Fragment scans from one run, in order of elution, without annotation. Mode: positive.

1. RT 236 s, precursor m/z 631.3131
124.076/23.3|180.104/32.6|202.085/49.5|325.149/40.2|329.144/76.1|330.150/26.9|
355.261/20.9|358.152/19.6|387.189/71.1|399.118/19.6|447.251/20.3|465.228/22.6|
629.292/23.9|631.316/100.0

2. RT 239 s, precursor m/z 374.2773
119.086/3.8|133.101/4.9|145.101/3.8|147.117/4.9|159.116/7.5|161.132/4.1|
185.133/4.0|213.165/8.1|241.192/4.3|245.153/6.1|337.250/5.1|355.263/100.0|
356.265/28.4|374.278/6.2

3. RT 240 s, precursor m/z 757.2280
299.055/14.8|330.100/29.2|331.101/20.3|343.169/18.7|435.123/13.8|448.297/15.1|
463.126/34.8|467.214/18.7|481.141/17.1|587.198/26.2|588.202/15.7|591.309/14.4|
633.154/16.7|757.222/100.0

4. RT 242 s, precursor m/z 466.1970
180.100/3.5|253.190/3.3|257.124/3.3|301.117/3.8|304.118/6.3|331.126/6.6|
332.135/5.0|344.175/11.6|392.158/3.5|397.311/5.5|406.178/6.6|415.319/4.1|
433.339/3.8|466.195/100.0

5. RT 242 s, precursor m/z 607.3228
180.102/100.0|181.103/12.9|301.155/34.3|303.167/70.4|305.151/16.7|319.166/31.7|
343.165/14.2|344.177/17.5|466.228/12.8|482.243/22.1|483.232/15.8|484.242/26.2|
485.249/15.9|605.301/15.2

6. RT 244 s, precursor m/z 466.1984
187.091/10.5|197.108/11.2|240.122/8.6|269.123/9.3|285.119/16.2|343.131/13.3|
344.173/18.1|391.157/9.1|402.947/10.3|406.180/18.7|407.170/10.7|408.193/9.7|
423.289/9.1|466.198/100.0

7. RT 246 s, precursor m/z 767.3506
180.102/100.0|181.109/23.0|301.150/40.0|303.173/62.1|354.118/22.4|356.136/68.2|
477.187/65.2|478.193/18.5|479.204/70.8|519.194/84.0|520.204/40.9|642.274/29.5|
644.287/29.7|767.355/55.1

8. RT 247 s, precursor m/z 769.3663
180.102/91.9|301.157/27.9|303.173/59.3|354.116/17.1|356.134/87.4|477.188/32.4|
479.202/100.0|480.209/21.8|519.201/52.4|520.206/27.5|644.277/35.2|645.284/17.0|
767.347/39.5|769.371/52.9

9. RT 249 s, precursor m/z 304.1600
123.072/12.9|124.076/38.7|148.075/100.0|149.079/24.8|166.086/82.4|180.103/60.4|
181.107/15.5|214.112/18.9|215.115/19.9|231.151/11.1|243.151/51.7|273.159/41.3|
274.170/17.8|291.169/22.7

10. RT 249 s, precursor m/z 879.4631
343.166/22.8|434.206/39.1|435.212/18.1|448.221/30.7|506.232/36.4|507.236/54.3|
508.243/56.7|509.251/20.1|629.298/15.8|630.305/15.8|631.314/82.3|632.316/30.5|
877.462/83.9|879.466/100.0

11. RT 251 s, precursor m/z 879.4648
299.141/7.5|343.162/11.4|434.209/27.0|448.223/12.8|506.231/14.7|507.241/28.1|
508.244/25.9|630.305/11.2|631.314/65.8|632.318/31.6|633.323/9.7|755.383/8.0|
877.456/51.5|879.465/100.0

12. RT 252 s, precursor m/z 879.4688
344.177/6.0|434.208/19.2|435.199/5.8|448.225/14.5|506.228/20.0|507.238/31.6|
508.244/27.8|509.251/7.6|629.296/15.7|631.311/72.1|632.312/31.7|633.319/5.8|
877.448/45.5|879.467/100.0

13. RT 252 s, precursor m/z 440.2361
122.055/5.3|124.076/20.6|125.083/16.8|315.148/7.5|315.178/9.0|343.166/5.5|
375.194/6.1|377.695/6.5|378.201/7.1|383.288/6.1|430.218/8.3|431.240/13.4|
435.220/10.8|440.235/100.0

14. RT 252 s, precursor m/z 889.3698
315.189/9.7|471.705/9.7|476.133/13.5|505.166/36.8|507.175/15.0|587.278/11.9|
601.218/43.9|631.248/10.7|641.212/11.2|642.245/12.4|731.357/10.0|747.206/9.7|
766.285/12.8|889.371/100.0

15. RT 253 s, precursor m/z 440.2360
81.063/10.3|86.100/10.8|124.074/65.6|125.084/45.8|126.092/16.4|211.125/13.1|
253.134/15.3|358.189/13.3|377.208/11.4|430.222/11.1|431.236/12.5|432.228/15.8|
435.219/20.8|440.234/100.0

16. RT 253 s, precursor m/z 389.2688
133.101/8.0|193.123/10.5|245.154/12.4|271.169/13.3|311.200/8.8|317.228/12.2|
335.236/32.0|336.242/8.0|353.247/100.0|354.252/30.4|355.262/7.4|371.259/54.8|
372.261/13.8|389.271/59.8

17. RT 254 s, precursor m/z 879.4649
434.207/13.2|447.214/7.3|448.223/10.0|463.244/6.9|506.232/16.3|507.237/35.2|
508.245/26.9|509.256/7.5|629.302/12.0|631.314/92.9|632.317/36.1|633.313/10.0|
877.451/35.7|879.466/100.0

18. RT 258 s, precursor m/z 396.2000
107.049/18.0|174.092/3.5|213.101/2.8|214.110/3.8|229.133/18.2|230.136/4.5|
261.151/2.2|271.146/3.6|288.149/2.2|289.154/100.0|290.158/25.1|291.162/3.8|
301.152/2.4|396.199/31.4

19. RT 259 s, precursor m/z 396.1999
107.049/16.7|152.070/4.3|199.089/2.6|201.137/2.8|214.114/3.0|229.133/39.2|
230.136/5.3|273.124/3.0|288.152/2.5|289.155/100.0|290.157/22.0|291.163/3.1|
394.186/3.3|396.200/14.2

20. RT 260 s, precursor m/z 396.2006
107.049/21.6|152.073/3.3|188.109/3.0|201.140/3.0|213.103/3.4|227.120/2.6|
229.134/29.0|230.135/5.1|271.143/4.6|288.147/2.9|289.154/100.0|290.157/21.2|
394.183/2.9|396.199/20.1

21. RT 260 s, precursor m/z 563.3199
118.998/9.7|141.072/6.6|142.940/7.7|217.018/6.6|229.133/6.4|301.157/12.3|
337.104/18.5|345.038/7.7|403.091/7.0|417.178/12.1|521.292/11.0|560.313/6.4|
561.272/7.7|563.316/100.0

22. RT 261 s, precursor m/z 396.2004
107.050/11.8|134.062/2.6|152.072/3.4|226.122/2.4|229.134/23.9|230.140/3.4|
271.146/4.0|272.128/2.3|273.127/3.7|289.155/100.0|290.159/28.0|291.160/3.3|
394.190/5.3|396.200/21.0

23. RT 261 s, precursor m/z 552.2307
95.090/8.7|395.225/30.4|396.233/18.0|413.237/32.4|414.235/14.2|431.249/44.5|
493.190/24.2|494.188/8.4|495.197/8.4|511.203/44.0|529.215/100.0|530.214/30.7|
531.214/11.3|552.229/11.3

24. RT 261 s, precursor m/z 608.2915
180.101/38.7|273.157/8.4|289.149/13.4|299.139/24.0|301.154/100.0|302.159/31.8|
303.173/33.1|466.210/21.1|467.213/24.6|480.207/8.4|590.279/8.9|591.319/41.7|
605.294/9.4|608.298/33.6

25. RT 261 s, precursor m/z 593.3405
180.103/11.9|211.123/2.4|269.126/2.5|301.155/12.2|302.156/2.4|303.170/11.6|
343.166/100.0|344.169/28.4|345.171/3.5|466.234/6.6|467.243/8.3|468.243/2.2|
590.304/7.3|591.318/52.3

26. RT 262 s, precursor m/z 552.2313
324.138/9.7|395.227/20.8|413.237/30.9|414.241/14.0|431.246/20.3|449.257/7.2|
493.195/23.6|494.197/4.9|511.205/34.0|512.206/9.9|513.205/6.4|529.214/100.0|
530.215/31.5|552.237/6.2

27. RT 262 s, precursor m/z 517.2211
142.938/100.0|160.947/21.5|166.086/10.5|171.030/7.2|182.092/9.5|265.167/7.0|
357.275/7.4|459.251/7.9|461.130/8.9|479.286/7.2|491.264/6.8|503.342/7.8|
514.390/7.0|517.223/40.3

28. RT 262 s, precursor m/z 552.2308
251.099/4.9|357.272/4.9|395.225/25.9|396.231/4.3|413.239/36.8|414.239/9.3|
431.250/19.4|432.245/4.7|493.193/15.7|511.204/31.1|512.213/4.3|529.215/100.0|
530.218/23.4|531.213/8.3

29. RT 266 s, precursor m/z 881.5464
159.117/7.5|337.253/7.5|355.263/60.4|356.265/11.8|357.280/8.5|373.274/100.0|
374.279/23.9|391.281/10.1|409.297/65.4|410.301/16.9|783.585/5.7|877.445/8.5|
878.442/19.4|879.455/11.6

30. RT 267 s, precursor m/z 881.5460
337.262/16.3|355.264/96.4|356.265/40.6|373.275/100.0|374.275/20.4|385.310/25.0|
386.313/22.3|391.286/14.5|403.324/17.9|409.295/68.6|410.303/31.3|629.294/18.5|
878.459/22.3|879.474/26.8

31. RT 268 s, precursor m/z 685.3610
164.072/4.1|212.106/8.0|226.122/5.7|271.121/59.3|272.126/31.0|273.131/4.0|
301.151/2.9|393.180/8.5|394.181/2.1|395.197/100.0|396.199/30.9|397.204/2.2|
435.194/3.1|436.200/2.3

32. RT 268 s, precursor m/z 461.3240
120.082/2.5|138.075/2.2|145.105/2.2|147.073/2.3|180.101/2.6|185.064/2.2|
216.107/2.6|251.085/2.6|288.343/2.4|292.067/2.2|447.228/2.2|458.765/2.6|
458.823/10.8|461.324/100.0

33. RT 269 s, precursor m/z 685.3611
212.108/6.6|226.123/7.4|227.128/2.5|271.121/62.5|272.126/23.4|273.130/5.4|
301.152/2.7|393.181/17.5|394.183/8.3|395.197/100.0|396.200/29.3|397.202/3.9|
435.194/5.0|436.200/2.8

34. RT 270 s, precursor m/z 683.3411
212.107/4.4|226.123/8.8|270.115/4.1|271.120/93.0|272.126/24.2|273.125/5.8|
393.183/47.6|394.184/12.1|395.196/100.0|396.195/13.2|435.195/4.6|436.200/4.2|
437.196/5.0|560.277/5.1

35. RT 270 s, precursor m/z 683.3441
164.071/5.1|196.075/3.6|198.094/3.2|212.108/10.3|226.124/9.3|271.121/100.0|
272.126/36.0|273.126/3.0|393.183/72.6|394.185/10.3|395.195/87.2|396.199/20.5|
435.193/9.1|436.192/3.7

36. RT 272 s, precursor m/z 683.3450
164.071/5.8|212.107/8.3|226.124/5.3|271.120/90.3|272.127/34.0|273.127/4.6|
355.267/2.4|393.182/36.2|394.188/8.0|395.197/100.0|396.199/22.4|397.196/2.9|
435.192/5.4|436.194/4.2

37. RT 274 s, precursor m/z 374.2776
145.101/4.7|159.117/4.8|185.133/3.8|199.148/4.3|213.164/6.7|227.180/4.2|
239.180/8.3|245.153/7.3|254.203/4.9|337.253/5.9|355.264/100.0|356.267/27.1|
357.270/3.1|374.277/8.8

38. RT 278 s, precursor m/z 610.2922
180.102/69.6|202.084/100.0|301.158/42.6|303.170/40.3|304.174/11.9|311.137/86.0|
313.153/87.4|314.158/12.8|323.137/34.5|325.152/37.9|343.165/13.7|363.124/13.4|
365.139/16.3|490.231/12.8

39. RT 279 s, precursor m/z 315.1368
120.082/4.8|124.076/15.3|149.061/15.6|166.088/9.5|180.101/100.0|181.105/11.6|
196.067/5.5|214.074/8.2|222.042/13.3|240.053/37.0|258.066/11.3|301.157/19.8|
302.157/6.0|303.171/18.7

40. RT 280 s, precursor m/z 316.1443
120.081/4.6|124.076/14.8|149.060/5.7|166.085/4.2|180.102/100.0|181.105/13.9|
196.066/7.6|204.035/4.6|222.045/14.6|240.054/27.1|242.071/4.3|258.066/15.3|
303.171/22.9|316.148/4.9

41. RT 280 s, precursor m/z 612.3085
146.058/9.2|180.102/61.6|202.084/56.5|303.171/67.5|304.175/13.0|313.152/100.0|
314.156/15.5|325.152/50.6|343.164/8.6|347.129/17.2|365.138/23.5|468.248/9.4|
490.231/9.9|593.331/12.0

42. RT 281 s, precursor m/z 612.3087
146.059/7.0|180.102/48.5|202.084/60.4|303.171/59.0|304.174/12.1|313.152/100.0|
314.156/13.5|325.152/42.3|343.165/6.2|347.129/15.3|365.140/17.3|468.252/8.1|
490.232/11.6|593.332/9.1

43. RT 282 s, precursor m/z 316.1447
120.082/4.5|124.076/12.1|149.059/6.1|166.088/4.5|180.102/100.0|181.104/10.3|
196.065/5.0|214.077/5.6|222.043/11.4|240.055/34.5|258.066/19.9|303.170/40.2|
304.173/7.0|316.145/7.4

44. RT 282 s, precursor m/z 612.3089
146.058/6.1|180.103/42.7|202.084/53.3|303.170/43.6|304.174/8.4|313.153/100.0|
314.156/13.4|325.153/43.2|326.156/6.4|343.165/8.1|347.128/14.2|365.139/14.3|
490.235/9.0|593.335/6.5

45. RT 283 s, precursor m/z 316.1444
120.082/5.2|124.076/15.6|149.058/7.0|180.102/100.0|181.106/14.9|204.033/9.3|
214.072/5.4|222.042/15.5|240.054/31.0|242.072/8.5|258.064/22.1|303.170/27.9|
304.177/7.9|316.145/5.6

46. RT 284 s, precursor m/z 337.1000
124.075/8.9|180.070/3.7|180.103/100.0|181.107/11.8|204.035/9.2|222.044/17.6|
240.055/25.0|258.066/15.1|303.171/70.8|304.173/11.7|315.138/4.0|316.145/97.0|
317.144/8.7|329.117/8.6

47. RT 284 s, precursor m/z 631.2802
222.048/12.7|258.059/9.1|303.167/14.7|329.117/13.4|345.143/8.9|347.131/25.4|
359.135/7.9|365.141/39.8|366.139/10.4|377.139/15.7|401.144/8.7|508.212/12.6|
629.268/11.7|631.277/100.0

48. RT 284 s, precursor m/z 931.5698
202.088/20.7|313.153/49.2|314.157/13.9|325.155/21.9|347.129/23.7|365.136/12.0|
475.334/9.4|613.306/12.9|615.318/100.0|616.318/35.4|617.318/12.4|631.287/21.9|
632.286/12.4|633.278/9.7

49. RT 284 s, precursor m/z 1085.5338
180.100/9.7|303.173/10.6|347.130/25.6|357.280/7.0|365.139/25.0|506.201/12.4|
508.205/7.6|593.340/15.4|613.300/7.7|615.303/7.6|629.259/14.8|631.281/100.0|
632.282/29.7|1085.531/16.1

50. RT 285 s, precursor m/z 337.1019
124.076/8.0|180.102/86.9|181.105/8.3|222.042/13.8|240.054/28.1|258.067/11.1|
301.155/8.0|303.171/49.0|304.172/7.6|315.141/9.5|316.144/61.1|317.144/6.5|
329.124/7.6|337.105/100.0

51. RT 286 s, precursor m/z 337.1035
124.077/13.8|166.087/7.3|180.103/57.9|196.065/6.1|204.034/6.1|222.045/9.4|
240.055/19.2|258.068/5.9|303.170/38.2|304.177/4.7|315.144/6.4|316.146/49.9|
317.144/5.7|337.106/100.0

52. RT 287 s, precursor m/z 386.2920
105.072/8.0|109.102/9.1|115.086/8.2|117.073/9.9|136.071/8.0|137.084/8.5|
144.100/9.4|163.069/10.5|165.162/11.6|166.087/8.0|183.176/19.9|211.049/10.2|
314.130/8.0|386.293/100.0

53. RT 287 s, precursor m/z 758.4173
164.074/22.2|180.103/17.5|181.107/14.8|256.223/10.1|303.143/11.1|303.173/20.6|
331.173/12.4|343.174/23.3|344.171/24.1|344.215/11.1|345.176/11.6|448.214/10.8|
468.249/100.0|469.251/16.4

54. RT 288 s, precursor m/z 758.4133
177.171/10.9|180.101/33.5|251.122/9.9|303.159/13.0|304.162/11.2|313.147/14.3|
319.203/11.2|343.163/41.3|344.177/25.5|468.248/100.0|469.242/19.9|475.183/10.2|
607.242/10.9|758.418/10.2

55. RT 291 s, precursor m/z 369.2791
116.070/6.3|132.094/6.6|158.114/6.7|161.135/6.9|175.150/7.0|254.201/8.4|
261.182/10.5|288.995/8.0|308.169/7.6|316.145/9.7|317.156/5.6|322.184/11.7|
358.927/6.3|369.280/100.0

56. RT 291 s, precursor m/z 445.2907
87.106/13.7|125.097/11.3|148.074/10.3|152.074/10.3|159.089/11.7|161.131/10.3|
166.086/23.4|173.135/15.8|219.086/10.3|242.107/13.1|324.147/15.5|362.139/14.1|
430.301/13.1|445.297/100.0

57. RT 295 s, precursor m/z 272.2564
85.017/4.3|100.036/4.1|124.075/3.5|224.239/4.5|226.100/3.8|226.260/5.3|
231.130/3.7|235.100/4.5|236.231/4.1|253.142/3.7|254.248/100.0|254.293/3.9|
255.251/12.3|272.259/27.6

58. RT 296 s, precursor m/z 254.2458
93.072/8.4|95.089/9.0|121.067/8.1|121.101/9.0|137.965/9.0|178.991/8.1|
188.864/6.9|215.121/8.4|224.126/22.1|233.100/8.7|236.241/14.0|237.242/9.9|
239.179/8.1|254.248/100.0

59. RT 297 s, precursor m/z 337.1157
109.069/13.4|160.052/17.0|167.025/13.4|180.082/14.3|180.104/100.0|180.128/14.3|
181.104/18.8|195.039/14.7|213.921/23.2|303.172/72.8|316.144/64.7|316.687/16.1|
324.098/14.3|325.157/13.8

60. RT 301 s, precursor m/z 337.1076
124.073/8.6|125.085/2.6|180.095/5.8|204.033/2.6|214.180/2.7|217.087/3.0|
222.044/5.1|222.098/3.6|294.129/3.1|316.143/10.8|324.155/3.1|331.211/3.7|
335.234/3.6|337.103/100.0

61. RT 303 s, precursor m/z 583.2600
80.057/11.9|253.134/14.7|269.128/12.1|299.068/13.4|343.164/35.1|433.188/11.9|
437.199/14.4|449.213/14.2|463.216/12.9|464.185/12.1|510.230/16.2|522.252/13.1|
581.261/17.8|583.255/100.0

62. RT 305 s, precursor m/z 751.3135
157.134/7.4|217.195/7.1|299.133/14.5|305.109/5.4|437.193/100.0|438.201/24.0|
439.206/8.3|449.253/6.7|461.191/5.9|540.747/5.6|591.097/5.7|658.057/5.9|
711.023/5.9|748.355/7.8

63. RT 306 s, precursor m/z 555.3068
144.102/14.0|147.117/7.3|164.071/7.0|243.130/10.2|254.049/9.4|282.166/8.0|
320.087/8.5|331.072/7.3|353.943/7.3|417.092/9.7|498.448/7.7|520.103/7.7|
553.288/29.5|555.308/100.0

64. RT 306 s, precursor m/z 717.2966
89.059/7.4|170.098/7.7|270.129/10.8|299.137/100.0|300.147/16.0|314.884/9.7|
369.227/8.1|431.187/23.9|437.196/7.4|499.301/7.4|585.266/15.3|597.275/8.1|
603.807/9.2|640.010/7.4

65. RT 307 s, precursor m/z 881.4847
180.101/32.2|299.141/47.4|301.156/44.1|303.171/25.1|343.167/21.1|454.239/26.1|
466.232/26.1|579.320/32.0|589.299/29.4|591.317/20.1|754.381/22.8|756.395/100.0|
757.398/33.4|881.490/38.6

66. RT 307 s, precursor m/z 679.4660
107.063/3.7|122.091/4.5|162.114/5.6|254.118/3.8|373.263/3.7|382.238/3.7|
448.055/3.7|479.003/4.5|499.959/4.5|536.270/3.7|629.037/6.9|640.507/4.5|
677.287/6.1|679.461/100.0

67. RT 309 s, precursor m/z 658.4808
117.092/100.0|157.114/11.2|169.053/9.7|172.115/10.6|175.133/65.8|177.161/10.0|
231.172/9.4|234.176/10.3|293.250/9.4|387.224/9.4|480.169/11.5|532.066/10.3|
636.056/13.0|658.476/10.0

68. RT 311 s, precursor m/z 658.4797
115.085/12.8|117.092/100.0|118.094/18.3|157.126/15.9|175.133/52.4|209.110/13.8|
233.178/51.7|291.217/16.2|367.270/14.8|379.692/12.4|550.238/12.4|570.567/14.5|
585.504/14.1|638.407/14.1

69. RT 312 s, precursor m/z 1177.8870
275.201/2.2|339.271/4.0|357.280/100.0|358.283/25.8|359.286/4.0|375.290/11.7|
376.294/2.5|785.595/33.4|786.599/15.1|787.598/4.4

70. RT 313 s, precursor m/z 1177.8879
147.117/2.2|195.137/2.3|275.200/2.5|339.273/2.8|357.279/100.0|358.283/27.0|
359.283/3.4|375.290/9.9|376.294/3.3|393.308/2.5|785.593/31.5|786.599/20.4|
787.602/7.1

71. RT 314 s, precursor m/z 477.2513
118.008/14.6|239.990/10.5|395.218/12.2|396.163/10.9|413.207/22.4|415.283/14.3|
428.160/16.0|431.255/54.8|432.245/25.5|449.259/100.0|450.255/36.4|461.801/10.9|
467.264/34.4|470.775/15.3

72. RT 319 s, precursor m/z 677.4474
227.118/7.1|239.127/10.5|240.192/7.1|287.138/7.1|343.159/7.4|359.743/10.5|
398.108/9.4|405.093/9.4|522.751/8.4|576.756/10.5|607.987/8.2|652.878/11.2|
663.274/8.2|677.448/100.0

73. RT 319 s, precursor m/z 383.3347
135.119/13.9|147.118/20.2|175.146/15.8|189.167/15.8|203.175/11.7|215.181/12.6|
217.201/9.3|223.160/11.7|257.221/10.4|273.227/12.3|365.159/10.7|365.329/16.7|
381.240/15.0|383.329/100.0

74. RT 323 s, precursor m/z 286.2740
133.062/5.0|161.128/4.8|174.022/6.2|220.940/5.8|251.241/5.7|256.260/5.1|
263.089/5.1|263.174/9.0|265.135/5.1|267.197/6.9|268.265/29.2|268.999/6.4|
270.276/12.4|286.272/100.0

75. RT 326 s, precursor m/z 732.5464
124.079/18.9|175.134/36.2|180.099/26.5|184.072/30.8|378.113/15.1|434.757/15.1|
448.236/23.8|459.704/16.2|478.454/18.9|587.977/16.2|597.339/15.1|641.826/15.7|
715.519/29.7|732.548/100.0

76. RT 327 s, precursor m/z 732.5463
99.082/51.8|131.071/82.2|166.085/53.6|184.070/100.0|213.976/64.3|240.075/57.2|
272.171/55.4|349.257/67.9|360.164/55.4|499.212/83.9|529.005/53.6|553.209/58.9|
591.321/57.2|715.544/69.6

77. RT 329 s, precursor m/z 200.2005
85.099/5.5|93.064/10.1|114.971/13.5|119.952/7.3|122.058/7.6|135.084/9.2|
153.958/7.3|161.849/13.8|198.025/7.3|200.204/100.0

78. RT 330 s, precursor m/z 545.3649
101.061/8.7|142.010/8.7|161.974/8.4|162.112/34.6|180.081/8.7|226.130/10.3|
279.139/8.4|341.309/13.1|419.784/8.4|452.747/10.0|481.072/11.8|503.311/8.7|
528.249/8.7|545.365/100.0

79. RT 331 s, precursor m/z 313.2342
95.088/5.4|97.028/4.8|149.061/39.3|165.125/3.9|250.933/3.8|271.045/4.8|
293.171/5.1|296.292/3.9|297.117/4.1|301.055/5.2|310.944/3.8|311.202/5.5|
311.247/4.4|313.236/100.0

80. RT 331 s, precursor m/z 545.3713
137.102/9.8|138.053/6.2|162.112/10.5|255.007/6.2|279.152/6.4|284.977/6.8|
343.101/6.4|441.319/5.9|465.168/8.0|473.518/6.4|486.186/7.1|503.326/6.6|
543.316/10.5|545.368/100.0

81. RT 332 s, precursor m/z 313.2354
85.029/4.2|118.962/5.1|124.074/5.6|149.059/38.5|182.982/4.3|195.146/4.3|
230.030/4.0|268.307/3.5|277.181/4.3|277.208/5.8|297.228/4.2|303.168/3.2|
311.252/3.4|313.236/100.0

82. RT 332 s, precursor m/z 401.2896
133.060/19.3|140.073/8.3|205.130/8.8|229.939/7.5|273.701/8.5|303.201/8.3|
317.236/7.5|365.126/9.3|376.991/8.5|382.016/13.0|382.301/8.0|383.332/30.6|
399.235/18.3|401.289/100.0

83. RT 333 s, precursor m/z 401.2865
85.029/4.2|86.096/4.2|118.000/5.2|118.039/4.2|133.058/7.0|136.928/5.6|
190.175/4.7|213.069/5.4|285.051/5.3|289.221/4.2|344.118/4.7|384.331/5.6|
399.320/5.3|401.289/100.0

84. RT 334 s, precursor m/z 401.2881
115.962/5.1|122.025/5.1|134.064/6.1|135.995/5.5|183.072/7.9|243.941/5.7|
250.107/5.1|309.205/5.3|367.000/6.9|382.003/6.7|383.300/6.9|399.185/5.1|
399.312/10.7|401.290/100.0

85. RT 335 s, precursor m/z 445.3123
103.038/10.3|147.114/8.6|162.111/8.6|240.903/12.1|270.991/9.0|321.079/8.6|
384.173/14.1|389.262/11.0|404.152/10.0|407.040/8.6|419.115/10.7|425.338/19.3|
443.202/11.0|445.315/100.0

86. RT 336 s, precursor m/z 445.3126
124.079/9.5|221.107/8.5|225.042/8.5|248.017/11.0|271.171/8.8|285.267/12.0|
287.140/16.1|310.174/8.8|313.820/13.2|322.009/10.1|351.711/9.5|390.943/8.8|
443.305/12.9|445.318/100.0

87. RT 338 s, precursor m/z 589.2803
180.102/14.5|210.116/2.6|211.120/3.4|225.141/2.4|299.137/5.0|301.156/5.2|
303.170/13.2|343.166/100.0|344.169/23.3|464.216/8.4|465.225/3.5|466.236/4.8|
467.236/3.1|468.244/2.5

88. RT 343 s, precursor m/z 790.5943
117.091/100.0|175.133/81.5|184.075/96.3|254.945/48.1|299.136/39.5|327.170/45.7|
329.334/34.6|345.153/35.8|424.158/46.9|456.374/40.7|758.125/39.5|771.311/45.7|
773.561/35.8|790.592/80.2

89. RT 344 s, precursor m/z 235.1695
84.082/5.9|91.051/6.1|148.836/6.8|159.014/6.1|167.105/6.1|173.944/5.9|
175.048/7.2|179.106/21.2|195.018/5.9|210.953/7.0|212.003/6.1|218.944/6.6|
221.984/8.7|235.168/100.0

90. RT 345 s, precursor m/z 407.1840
92.055/5.5|95.049/5.5|166.085/6.0|185.084/6.0|195.090/6.0|304.092/6.0|
308.163/6.4|321.218/7.3|326.123/6.6|338.071/7.0|385.684/8.3|398.147/7.5|
405.303/8.7|407.186/100.0

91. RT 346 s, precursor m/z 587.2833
180.104/15.0|269.125/5.4|299.139/20.6|301.156/15.3|302.168/4.4|343.168/100.0|
344.171/13.3|346.192/6.5|347.195/3.8|464.143/4.3|464.218/7.7|465.219/4.0|
467.240/8.2|587.284/12.0

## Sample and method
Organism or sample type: Homo sapiens
Instrument: impact
Preparation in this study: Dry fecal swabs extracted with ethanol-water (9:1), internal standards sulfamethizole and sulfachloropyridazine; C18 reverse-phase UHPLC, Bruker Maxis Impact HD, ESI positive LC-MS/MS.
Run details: extract: ethanol-water (9:1); material: feces; time: day 6; clinical group: healthy; method: C18 reverse phase, ESI positive, Maxis Impact HD
Dataset: Malawi Legume Study
Keywords: Stool, metabolomics
